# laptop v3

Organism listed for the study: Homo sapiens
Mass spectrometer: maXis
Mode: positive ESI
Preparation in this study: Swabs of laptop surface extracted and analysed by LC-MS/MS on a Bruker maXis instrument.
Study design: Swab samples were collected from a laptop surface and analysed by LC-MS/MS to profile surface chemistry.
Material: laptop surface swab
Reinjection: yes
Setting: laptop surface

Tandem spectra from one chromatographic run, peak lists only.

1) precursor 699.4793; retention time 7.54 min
699.4765 / 100
697.9358 / 3
697.4752 / 13
696.4532 / 5
683.5094 / 3
633.4430 / 4
445.2409 / 3
435.3072 / 4
401.2338 / 12
396.2464 / 3
341.1300 / 3
289.1375 / 4
277.0307 / 3
268.1636 / 4
267.1628 / 3
223.1026 / 3
221.1605 / 3
215.0759 / 3
201.0947 / 3
164.0648 / 3
111.0473 / 3
95.0844 / 3

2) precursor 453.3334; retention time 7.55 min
453.3327 / 100
394.3167 / 8
393.2829 / 7
364.2414 / 8
354.1644 / 8
309.2514 / 7
257.2321 / 7
257.1652 / 8
254.1987 / 8
223.1518 / 8
187.1478 / 12
176.1453 / 7
168.0954 / 8
147.1143 / 8
145.1016 / 11
133.1001 / 8
125.0714 / 7
123.1133 / 8
117.0648 / 8
107.0872 / 7
95.0891 / 9
51.0596 / 8

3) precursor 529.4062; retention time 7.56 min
529.4044 / 100
527.3865 / 3
465.3478 / 3
454.3385 / 3
427.3260 / 3
415.3065 / 3
409.3269 / 4
289.1371 / 3
276.1804 / 3
255.2110 / 3
249.9840 / 3
216.1881 / 3
211.1514 / 3
187.1423 / 4
160.1255 / 4
133.1201 / 3
133.1041 / 5
121.1050 / 3
121.0613 / 3
103.0517 / 4
98.0612 / 3
51.0468 / 3

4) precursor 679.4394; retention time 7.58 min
679.4388 / 100
677.4462 / 12
676.4484 / 5
506.3758 / 4
506.3491 / 4
505.3526 / 14
492.3441 / 4
491.3270 / 6
483.3721 / 5
424.2077 / 4
423.1985 / 13
396.2498 / 3
367.2133 / 5
239.2399 / 4
235.0907 / 4
227.1278 / 5
213.1107 / 7
211.0935 / 4
197.0813 / 5
193.0814 / 3
171.0991 / 3
125.0993 / 4

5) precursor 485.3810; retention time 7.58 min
485.3811 / 100
483.3530 / 11
482.3568 / 5
468.6823 / 6
466.4121 / 7
415.3186 / 5
392.3094 / 5
353.1622 / 6
307.3032 / 5
233.1101 / 5
221.0478 / 6
181.1165 / 6
167.1088 / 11
145.9123 / 5
136.0868 / 5
135.0798 / 5
125.1092 / 6
119.0842 / 11
117.0627 / 5
107.0871 / 5
105.0709 / 7
61.0076 / 7

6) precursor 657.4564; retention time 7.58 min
657.4475 / 83
655.4517 / 63
640.4599 / 26
639.4536 / 24
483.3691 / 26
470.3542 / 25
469.3729 / 30
409.3509 / 27
401.2162 / 25
384.2092 / 40
383.2064 / 26
334.1643 / 25
305.1592 / 29
245.1446 / 41
239.2368 / 27
227.1290 / 85
214.1222 / 36
213.1122 / 100
205.2152 / 23
172.0993 / 27
171.1018 / 54
157.0857 / 39

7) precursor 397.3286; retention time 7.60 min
397.3286 / 100
393.4014 / 9
331.1883 / 7
325.3054 / 8
279.1361 / 8
269.2554 / 7
237.0798 / 9
213.0074 / 7
211.1454 / 7
211.1079 / 7
207.0940 / 7
170.9669 / 8
165.0467 / 8
159.1134 / 8
148.0071 / 7
143.0848 / 6
134.1132 / 8
131.0880 / 9
130.9958 / 7
121.1041 / 9
115.0641 / 10
105.0680 / 9

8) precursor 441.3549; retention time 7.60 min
441.3526 / 100
439.3564 / 13
438.3386 / 10
427.3961 / 14
326.2636 / 12
310.2664 / 10
267.1713 / 11
261.1120 / 11
218.2014 / 10
197.0910 / 12
189.1580 / 12
173.0974 / 11
159.1207 / 14
157.9640 / 12
145.0993 / 14
121.0963 / 12
117.0714 / 13
109.0657 / 11
105.0720 / 11
96.9871 / 15
91.9282 / 10
78.0290 / 12

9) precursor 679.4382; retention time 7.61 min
679.4469 / 100
677.4509 / 43
676.4648 / 22
661.4524 / 20
505.3430 / 13
491.3199 / 10
423.2008 / 11
421.2550 / 9
416.2717 / 10
385.1902 / 9
365.1301 / 15
303.6959 / 10
303.2352 / 9
228.1345 / 9
227.1265 / 10
216.1824 / 9
197.0763 / 11
195.1076 / 10
189.1153 / 9
162.0892 / 10
157.0869 / 11
125.0940 / 14

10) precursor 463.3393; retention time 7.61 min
463.3409 / 100
461.3080 / 33
460.3257 / 28
406.2994 / 15
399.3474 / 17
393.2437 / 17
295.1699 / 16
244.8424 / 15
237.2452 / 16
231.1049 / 15
209.1176 / 15
181.0828 / 15
179.1055 / 28
178.0134 / 19
167.0864 / 19
165.1566 / 19
155.0932 / 16
150.0948 / 27
142.0852 / 17
135.1190 / 14
131.0839 / 31
61.9322 / 16

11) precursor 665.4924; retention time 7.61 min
665.4970 / 100
663.4734 / 29
662.9400 / 10
662.4433 / 29
662.3564 / 8
621.4368 / 7
616.1663 / 8
599.3771 / 7
589.8640 / 8
498.3676 / 7
425.3495 / 13
353.2320 / 10
343.8676 / 7
321.1672 / 9
211.0928 / 11
209.0784 / 10
179.0922 / 7
169.1606 / 7
165.1310 / 7
145.0945 / 7
142.9469 / 8
97.1008 / 8

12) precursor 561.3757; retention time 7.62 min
561.3749 / 100
559.3898 / 9
415.6712 / 5
380.1294 / 5
349.2662 / 7
321.2391 / 6
319.2262 / 9
313.2821 / 6
309.1569 / 5
307.1882 / 6
305.1360 / 7
266.9436 / 5
263.1725 / 8
261.1456 / 12
249.1087 / 14
235.1314 / 8
233.1100 / 6
211.1251 / 5
207.0967 / 5
142.0827 / 5
112.0846 / 5
107.0913 / 5
